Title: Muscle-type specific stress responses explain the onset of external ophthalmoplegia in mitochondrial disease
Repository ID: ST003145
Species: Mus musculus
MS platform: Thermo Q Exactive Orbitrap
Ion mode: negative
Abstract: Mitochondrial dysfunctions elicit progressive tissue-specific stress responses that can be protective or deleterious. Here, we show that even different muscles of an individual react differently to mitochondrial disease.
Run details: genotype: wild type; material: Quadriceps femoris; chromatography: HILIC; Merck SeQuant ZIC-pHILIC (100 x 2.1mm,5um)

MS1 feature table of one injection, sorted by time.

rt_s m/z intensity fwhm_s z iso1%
6 61.006 6.7e6 8 - -
9 61.006 6.3e6 6 - -
14 103.015 2.6e5 8 - -
15 61.057 3.6e5 18 - -
16 59.014 3.0e6 6 - -
19 102.057 2.1e5 11 - -
20 100.986 7.5e6 13 - -
21 60.981 8.4e6 7 - -
21 85.030 4.7e5 7 - -
22 91.040 3.4e5 49 - -
25 59.014 2.5e6 13 - -
26 59.025 3.2e5 11 - -
33 143.108 3.0e5 10 - -
34 100.986 7.8e6 16 - -
34 59.014 2.8e6 26 - -
36 116.929 1.9e5 8 - -
39 61.006 6.2e6 5 - -
39 60.022 3.9e5 20 - -
39 100.002 2.6e5 10 - -
43 87.009 3.1e5 26 - -
47 61.006 7.3e6 5 - -
47 347.886 3.0e5 25 - -
47 114.056 2.2e5 13 - -
49 56.996 3.2e6 13 - -
52 60.930 3.8e5 10 - -
52 116.072 3.0e5 61 - -
56 75.009 3.0e5 11 - -
56 367.882 2.5e5 7 - -
57 61.006 5.0e6 6 - -
61 59.014 2.5e6 7 - -
61 250.940 2.6e5 8 - -
64 135.971 3.1e5 20 - -
68 59.025 3.0e5 18 - -
69 61.998 1.5e6 6 - -
70 59.014 2.8e6 7 - -
71 61.006 8.2e6 7 - -
72 87.009 2.8e5 28 - -
74 56.996 4.0e6 27 - -
76 60.981 4.9e6 5 - -
78 59.996 4.8e5 65 - -
